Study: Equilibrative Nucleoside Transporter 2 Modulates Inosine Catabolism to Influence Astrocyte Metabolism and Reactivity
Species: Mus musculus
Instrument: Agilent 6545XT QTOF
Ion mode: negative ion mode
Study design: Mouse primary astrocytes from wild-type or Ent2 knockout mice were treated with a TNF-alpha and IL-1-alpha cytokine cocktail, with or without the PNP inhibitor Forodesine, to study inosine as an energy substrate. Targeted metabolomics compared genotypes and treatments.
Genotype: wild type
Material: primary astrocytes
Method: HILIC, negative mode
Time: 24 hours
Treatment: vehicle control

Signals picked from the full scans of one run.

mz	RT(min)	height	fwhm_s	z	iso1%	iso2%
99.0	0.20	3.2e2	9	-	-	-
136.9	0.23	2.6e2	4	-	-	-
73.0	0.29	3.5e2	13	-	-	-
283.3	0.30	2.8e2	9	-	-	-
80.9	0.35	3.4e2	25	-	-	-
234.0	0.37	3.4e2	10	-	-	-
122.0	0.38	3.3e2	12	-	-	-
136.9	0.47	3.3e2	17	-	-	-
234.0	0.53	3.2e2	21	-	-	-
99.0	0.58	3.5e2	21	-	-	-
283.3	0.60	3.2e2	9	-	-	-
283.3	0.68	2.8e2	4	-	-	-
80.9	0.77	2.8e2	5	-	-	-
219.9	0.87	3.3e2	5	-	-	-
568.9	0.88	3.7e2	2	-	-	-
324.8	1.12	3.0e2	4	-	-	-
354.0	1.25	3.7e2	3	-	-	-
201.0	1.48	3.0e2	3	-	-	-
115.0	1.51	2.9e2	5	-	-	-
261.0	1.53	3.3e2	5	-	-	-
71.0	1.55	3.5e2	3	-	-	-
146.0	1.56	2.7e2	9	-	-	-
217.0	1.61	3.1e2	5	-	-	-
69.0	1.64	3.2e2	5	-	-	-
173.0	1.68	3.3e2	3	-	-	-
173.0	1.76	3.2e2	7	-	-	-
132.9	1.88	2.5e2	2	-	-	-
70.9	2.02	3.2e2	6	-	-	-
223.0	2.13	3.2e2	3	-	-	-
134.9	2.16	3.2e2	4	-	-	-
255.2	2.16	3.1e2	9	-	-	-
219.0	2.17	3.7e2	4	-	-	-
203.1	2.24	2.8e2	2	-	-	-
150.0	2.30	3.0e2	2	-	-	-
255.2	2.35	3.1e2	4	-	-	-
255.2	2.50	3.2e2	5	-	-	-
59.0	2.55	2.9e2	2	-	-	-
122.0	2.63	3.1e2	7	-	-	-
59.0	2.66	3.4e2	8	-	-	-
73.0	2.77	2.9e2	3	-	-	-
173.0	2.95	3.2e2	9	-	-	-
255.2	3.00	3.2e2	17	-	-	-
287.0	3.00	2.7e2	5	-	-	-
206.0	3.12	3.4e2	3	-	-	-
175.0	3.15	3.6e2	5	-	-	-
173.0	3.15	3.5e2	6	-	-	-
197.0	3.23	3.4e2	9	-	-	-
67.0	3.23	3.3e2	7	-	-	-
546.8	3.30	3.5e2	2	-	-	-
938.7	3.31	2.8e2	2	-	-	-
507.9	3.35	2.7e2	3	-	-	-
589.8	3.35	3.2e2	3	-	-	-
1010.8	3.38	3.3e2	7	-	-	-
143.0	3.38	3.2e2	7	-	-	-
1274.7	3.39	3.4e2	14	-	-	-
1177.7	3.40	2.9e2	8	-	-	-
1059.7	3.43	3.0e2	8	-	-	-
1256.7	3.47	2.9e2	9	-	-	-
1140.7	3.48	3.2e2	12	-	-	-
1255.7	3.54	2.6e2	9	-	-	-
1207.7	3.55	2.9e2	11	-	-	-
118.1	3.56	3.6e2	3	-	-	-
1305.7	3.58	2.8e2	4	-	-	-
1188.7	3.60	2.6e2	5	-	-	-
1236.2	3.62	3.7e2	7	-	-	-
1333.7	3.62	3.6e2	14	-	-	-
1286.2	3.62	2.9e2	4	-	-	-
228.0	3.62	2.6e2	6	-	-	-
1206.7	3.62	2.3e2	5	-	-	-
1089.8	3.63	3.3e2	16	-	-	-
1332.7	3.65	3.3e2	13	-	-	-
1238.7	3.65	3.3e2	15	-	-	-
1304.7	3.65	2.5e2	3	-	-	-
1120.8	3.75	3.7e2	3	-	-	-
1218.8	3.75	2.8e2	4	-	-	-
1018.0	3.83	3.7e2	3	-	-	-
556.9	3.90	2.7e2	3	-	-	-
201.0	3.91	2.9e2	4	-	-	-
115.0	3.94	3.4e2	4	-	-	-
308.1	4.05	3.2e2	3	-	-	-
154.9	4.09	3.0e2	10	-	-	-
161.0	4.15	3.0e2	2	-	-	-
220.9	4.16	3.2e2	2	-	-	-
151.0	4.20	3.2e2	3	-	-	-
236.9	4.25	2.5e2	6	-	-	-
173.0	4.29	3.4e2	3	-	-	-
97.0	4.38	2.9e2	3	-	-	-
74.0	4.52	3.3e2	2	-	-	-
114.0	4.63	3.6e2	2	-	-	-
116.1	4.69	3.6e2	4	-	-	-
255.1	4.72	2.8e2	4	-	-	-
136.9	4.92	3.7e2	5	-	-	-
255.2	5.01	3.0e2	9	-	-	-
165.0	5.11	3.6e2	4	-	-	-
190.0	5.12	3.7e2	5	-	-	-
217.0	5.17	2.8e2	7	-	-	-
87.0	5.23	3.6e2	2	-	-	-
129.0	5.28	3.3e2	3	-	-	-
78.0	5.29	2.7e2	5	-	-	-
157.0	5.32	3.5e2	5	-	-	-
154.0	5.40	3.3e2	2	-	-	-
394.8	5.43	3.2e2	3	-	-	-
181.0	5.46	3.7e2	5	-	-	-
95.0	5.49	2.8e2	3	-	-	-
173.0	5.65	3.4e2	4	-	-	-
425.1	5.67	3.4e2	2	-	-	-
78.0	5.73	2.5e2	4	-	-	-
123.0	5.74	3.7e2	4	-	-	-
280.0	5.74	3.2e2	4	-	-	-
610.1	5.75	3.5e2	3	-	-	-
252.9	5.80	2.9e2	4	-	-	-
158.9	5.89	3.6e2	3	-	-	-
588.0	5.89	3.6e2	4	-	-	-
173.0	5.92	2.9e2	7	-	-	-
112.0	5.97	3.5e2	8	-	-	-
294.0	5.97	2.9e2	5	-	-	-
164.0	5.98	3.3e2	8	-	-	-
273.0	5.98	3.7e2	4	-	-	-
265.1	6.03	2.9e2	11	-	-	-
131.1	6.06	3.7e2	5	-	-	-
136.9	6.10	3.6e2	5	-	-	-
232.9	6.13	2.5e2	3	-	-	-
667.1	6.18	3.5e2	3	-	-	-
123.9	6.18	3.6e2	7	-	-	-
435.1	6.23	3.3e2	2	-	-	-
134.0	6.23	3.0e2	2	-	-	-
80.9	6.31	3.4e2	4	-	-	-
265.1	6.32	2.7e2	5	-	-	-
535.6	6.32	2.7e2	3	-	-	-
295.0	6.34	3.3e2	2	-	-	-
62.0	6.39	3.5e2	6	-	-	-
155.9	6.40	3.1e2	4	-	-	-
116.9	6.50	3.1e2	19	-	-	-
80.9	6.51	3.5e2	14	-	-	-
157.0	6.59	2.7e2	5	-	-	-
265.1	6.74	2.9e2	9	-	-	-
234.0	6.81	3.7e2	9	-	-	-
157.0	6.82	2.7e2	5	-	-	-
157.0	6.91	2.6e2	4	-	-	-
257.0	7.09	3.5e2	10	-	-	-
234.0	7.14	3.6e2	5	-	-	-
80.9	7.27	3.2e2	9	-	-	-
85.0	7.27	3.6e2	7	-	-	-
292.9	7.40	2.8e2	5	-	-	-
167.0	7.47	3.6e2	13	-	-	-
189.0	7.51	2.9e2	10	-	-	-
292.9	7.52	3.4e2	6	-	-	-
120.0	7.54	3.0e2	3	-	-	-
257.0	7.56	3.4e2	18	-	-	-
80.9	7.74	3.3e2	5	-	-	-
189.0	7.81	3.0e2	8	-	-	-
417.1	7.93	2.8e2	5	-	-	-
164.0	7.97	3.0e2	6	-	-	-
137.9	7.98	2.5e2	2	-	-	-
303.5	8.17	3.0e2	3	-	-	-
477.7	8.21	2.7e2	5	-	-	-
234.9	8.31	3.2e2	27	-	-	-
416.1	8.45	3.0e2	14	-	-	-
120.0	8.49	2.7e2	7	-	-	-
198.0	8.50	3.1e2	2	-	-	-
336.9	8.51	3.5e2	4	-	-	-
234.9	8.52	3.1e2	14	-	-	-
426.1	8.56	2.5e2	6	-	-	-
252.0	8.56	3.6e2	13	-	-	-
478.1	8.57	2.5e2	4	-	-	-
436.1	8.60	3.6e2	18	-	-	-
120.0	8.60	2.7e2	3	-	-	-
477.7	8.62	3.6e2	16	-	-	-
233.0	8.67	3.0e2	4	-	-	-
483.7	8.69	3.6e2	14	-	-	-
426.1	8.69	3.1e2	4	-	-	-
83.0	8.70	3.1e2	14	-	-	-
199.0	8.75	2.6e2	6	-	-	-
483.4	8.76	3.1e2	5	-	-	-
221.0	8.79	3.7e2	14	-	-	-
463.1	8.80	2.3e2	6	-	-	-
137.9	8.80	2.1e2	3	-	-	-
83.0	8.81	3.0e2	3	-	-	-
684.3	8.86	3.7e2	8	-	-	-
62.0	8.88	3.8e2	30	-	-	-
83.0	8.91	3.3e2	3	-	-	-
80.9	8.91	2.6e2	4	-	-	-
120.0	8.94	2.6e2	5	-	-	-
303.5	8.97	2.8e2	3	-	-	-
417.1	9.01	3.2e2	5	-	-	-
137.9	9.09	2.7e2	4	-	-	-
463.1	9.12	2.9e2	3	-	-	-
221.0	9.16	3.0e2	20	-	-	-
62.0	9.27	2.5e2	5	-	-	-
372.1	9.29	3.0e2	9	-	-	-
66.0	9.30	3.0e2	4	-	-	-
260.1	9.31	2.8e2	5	-	-	-
116.9	9.33	3.7e2	7	-	-	-
120.0	9.33	3.0e2	8	-	-	-
233.0	9.35	3.4e2	8	-	-	-
463.1	9.36	3.3e2	4	-	-	-
361.0	9.41	2.6e2	4	-	-	-
120.0	9.44	3.5e2	12	-	-	-
281.1	9.50	3.4e2	13	-	-	-
469.1	9.50	3.1e2	3	-	-	-
80.9	9.50	2.8e2	4	-	-	-
83.0	9.50	3.3e2	4	-	-	-
301.0	9.50	2.6e2	2	-	-	-
463.0	9.51	3.7e2	12	-	-	-
360.9	9.52	2.5e2	3	-	-	-
372.1	9.53	3.0e2	19	-	-	-
66.0	9.55	3.5e2	7	-	-	-
467.2	9.57	3.4e2	8	-	-	-
344.0	9.57	3.3e2	6	-	-	-
489.7	9.62	3.5e2	5	-	-	-
478.1	9.62	2.9e2	12	-	-	-
281.5	9.66	2.9e2	4	-	-	-
208.0	9.69	3.3e2	7	-	-	-
66.0	9.69	2.8e2	5	-	-	-
281.1	9.70	2.7e2	4	-	-	-
463.0	9.73	3.6e2	7	-	-	-
301.0	9.74	3.1e2	6	-	-	-
199.0	9.74	2.7e2	11	-	-	-
478.1	9.80	3.0e2	6	-	-	-
347.1	9.80	2.5e2	12	-	-	-
272.1	9.85	3.1e2	3	-	-	-
301.0	9.93	3.4e2	2	-	-	-
208.0	9.93	2.7e2	6	-	-	-
120.0	9.94	3.8e2	6	-	-	-
66.0	9.94	3.7e2	11	-	-	-
281.1	9.95	2.8e2	13	-	-	-
199.0	9.95	2.7e2	7	-	-	-
116.9	9.98	2.8e2	3	-	-	-
544.4	9.99	2.8e2	3	-	-	-
80.9	9.99	2.7e2	7	-	-	-
467.0	9.99	3.0e2	4	-	-	-
272.1	10.01	2.9e2	2	-	-	-
617.1	10.03	3.2e2	6	-	-	-
281.5	10.08	2.6e2	2	-	-	-
116.9	10.10	3.3e2	5	-	-	-
272.1	10.13	3.3e2	7	-	-	-
468.7	10.14	3.4e2	9	-	-	-
282.7	10.16	3.1e2	4	-	-	-
76.0	10.18	2.5e2	2	-	-	-
474.9	10.19	2.4e2	5	-	-	-
208.0	10.19	2.9e2	3	-	-	-
337.9	10.19	2.4e2	2	-	-	-
489.1	10.20	2.8e2	4	-	-	-
66.0	10.22	2.7e2	12	-	-	-
312.1	10.23	2.6e2	5	-	-	-
478.1	10.25	3.7e2	9	-	-	-
301.0	10.26	2.9e2	16	-	-	-
116.9	10.26	2.7e2	6	-	-	-
466.9	10.29	3.7e2	20	-	-	-
550.4	10.29	3.0e2	5	-	-	-
301.0	10.33	3.0e2	10	-	-	-
467.3	10.34	2.4e2	3	-	-	-
272.1	10.37	3.6e2	10	-	-	-
66.0	10.37	3.6e2	8	-	-	-
85.0	10.39	3.4e2	16	-	-	-
550.4	10.43	3.0e2	3	-	-	-
199.0	10.44	2.7e2	3	-	-	-
80.9	10.45	2.8e2	5	-	-	-
208.0	10.47	3.5e2	11	-	-	-
468.7	10.49	2.8e2	3	-	-	-
335.9	10.49	2.6e2	7	-	-	-
373.1	10.50	3.0e2	6	-	-	-
281.1	10.51	2.7e2	3	-	-	-
337.9	10.52	2.6e2	4	-	-	-
608.1	10.53	3.5e2	14	-	-	-
281.5	10.54	3.3e2	8	-	-	-
404.1	10.54	3.3e2	9	-	-	-
301.0	10.56	3.0e2	4	-	-	-
466.9	10.58	3.5e2	5	-	-	-
469.4	10.59	3.1e2	6	-	-	-
83.0	10.60	2.7e2	6	-	-	-
66.0	10.61	3.1e2	8	-	-	-
544.8	10.61	2.9e2	4	-	-	-
456.1	10.64	3.2e2	5	-	-	-
85.0	10.64	3.4e2	3	-	-	-
468.7	10.69	3.4e2	3	-	-	-
111.0	10.69	3.2e2	10	-	-	-
301.0	10.69	3.1e2	19	-	-	-
312.1	10.70	2.7e2	3	-	-	-
372.1	10.72	3.7e2	44	-	-	-
608.1	10.72	2.6e2	4	-	-	-
199.0	10.73	2.7e2	3	-	-	-
550.1	10.74	3.1e2	5	-	-	-
463.4	10.74	2.9e2	8	-	-	-
281.5	10.74	3.0e2	10	-	-	-
456.1	10.77	2.8e2	9	-	-	-
477.4	10.77	2.6e2	3	-	-	-
66.0	10.78	3.4e2	12	-	-	-
281.1	10.79	3.1e2	13	-	-	-
361.0	10.79	2.3e2	6	-	-	-
310.9	10.81	2.7e2	3	-	-	-
381.7	10.82	3.5e2	2	-	-	-
335.9	10.82	2.6e2	4	-	-	-
622.8	10.83	2.5e2	7	-	-	-
477.4	10.86	2.5e2	4	-	-	-
281.5	10.87	3.1e2	3	-	-	-
474.8	10.87	3.0e2	10	-	-	-
337.9	10.88	2.6e2	3	-	-	-
451.7	10.89	3.0e2	3	-	-	-
423.1	10.89	2.5e2	5	-	-	-
272.1	10.90	3.3e2	17	-	-	-
483.1	10.90	3.0e2	10	-	-	-
456.0	10.92	3.1e2	10	-	-	-
608.1	10.92	3.1e2	9	-	-	-
199.0	10.92	2.5e2	3	-	-	-
463.4	10.93	3.5e2	10	-	-	-
550.4	10.94	3.5e2	13	-	-	-
434.1	10.95	3.2e2	21	-	-	-
489.1	10.97	3.6e2	11	-	-	-
116.9	10.99	2.7e2	6	-	-	-
281.1	11.01	3.5e2	10	-	-	-
382.1	11.01	2.8e2	4	-	-	-
347.1	11.02	3.8e2	40	-	-	-
460.2	11.02	2.6e2	4	-	-	-
617.5	11.03	2.9e2	3	-	-	-
66.0	11.04	3.5e2	7	-	-	-
281.5	11.05	3.6e2	11	-	-	-
477.4	11.06	2.9e2	5	-	-	-
608.1	11.07	3.0e2	4	-	-	-
199.0	11.09	3.1e2	14	-	-	-
484.4	11.10	3.3e2	4	-	-	-
373.1	11.10	3.1e2	6	-	-	-
111.0	11.10	2.9e2	5	-	-	-
360.9	11.13	2.7e2	4	-	-	-
272.1	11.14	3.3e2	14	-	-	-
80.9	11.15	2.9e2	7	-	-	-
404.1	11.16	3.6e2	8	-	-	-
451.7	11.16	3.3e2	7	-	-	-
516.6	11.18	2.3e2	3	-	-	-
281.5	11.19	3.2e2	10	-	-	-
451.9	11.21	2.5e2	5	-	-	-
97.0	11.27	3.2e2	7	-	-	-
312.0	11.27	3.2e2	11	-	-	-
451.5	11.28	3.5e2	4	-	-	-
425.6	11.29	2.7e2	2	-	-	-
318.6	11.30	2.5e2	3	-	-	-
396.4	11.33	3.4e2	6	-	-	-
396.1	11.33	3.2e2	8	-	-	-
474.8	11.33	3.4e2	13	-	-	-
445.0	11.35	3.4e2	10	-	-	-
116.9	11.35	3.1e2	7	-	-	-
617.4	11.38	3.0e2	3	-	-	-
390.5	11.38	2.9e2	3	-	-	-
66.0	11.38	3.7e2	23	-	-	-
419.1	11.39	3.5e2	11	-	-	-
97.0	11.39	3.4e2	10	-	-	-
460.4	11.39	3.2e2	4	-	-	-
414.9	11.42	2.8e2	10	-	-	-
445.0	11.43	3.6e2	15	-	-	-
352.9	11.43	3.5e2	14	-	-	-
425.6	11.43	3.6e2	6	-	-	-
545.1	11.44	3.7e2	18	-	-	-
80.9	11.44	3.3e2	12	-	-	-
512.7	11.44	2.7e2	4	-	-	-
416.6	11.45	3.7e2	5	-	-	-
608.6	11.45	2.7e2	8	-	-	-
457.0	11.45	2.5e2	6	-	-	-
375.1	11.46	2.8e2	6	-	-	-
310.9	11.46	2.7e2	4	-	-	-
259.1	11.47	3.3e2	3	-	-	-
471.8	11.47	3.0e2	6	-	-	-
234.9	11.47	3.0e2	3	-	-	-
448.1	11.48	3.2e2	8	-	-	-
347.1	11.52	3.6e2	2	-	-	-
176.9	11.53	3.2e2	4	-	-	-
456.5	11.53	3.2e2	4	-	-	-
334.0	11.54	3.1e2	7	-	-	-
391.1	11.54	3.1e2	13	-	-	-
517.0	11.55	3.4e2	5	-	-	-
304.0	11.57	3.4e2	8	-	-	-
516.6	11.58	3.4e2	26	-	-	-
167.0	11.62	2.7e2	5	-	-	-
352.4	11.63	3.0e2	3	-	-	-
617.6	11.64	2.9e2	4	-	-	-
66.0	11.65	3.3e2	6	-	-	-
445.1	11.66	3.7e2	9	-	-	-
475.1	11.67	3.2e2	19	-	-	-
425.6	11.67	2.9e2	8	-	-	-
457.0	11.67	2.9e2	7	-	-	-
394.6	11.69	2.9e2	13	-	-	-
307.5	11.69	2.8e2	3	-	-	-
395.1	11.70	3.2e2	6	-	-	-
608.6	11.70	2.6e2	4	-	-	-
460.1	11.72	3.7e2	27	-	-	-
338.1	11.72	2.9e2	7	-	-	-
441.0	11.72	2.4e2	4	-	-	-
396.1	11.73	3.2e2	5	-	-	-
454.1	11.73	2.9e2	5	-	-	-
434.1	11.75	3.6e2	6	-	-	-
396.4	11.78	3.1e2	3	-	-	-
425.6	11.80	3.0e2	5	-	-	-
451.5	11.81	3.7e2	12	-	-	-
448.3	11.81	3.0e2	8	-	-	-
85.0	11.84	3.4e2	3	-	-	-
434.1	11.84	2.9e2	6	-	-	-
550.8	11.85	2.8e2	4	-	-	-
416.6	11.86	3.1e2	8	-	-	-
445.1	11.87	3.2e2	5	-	-	-
329.6	11.87	3.2e2	6	-	-	-
617.7	11.89	2.4e2	5	-	-	-
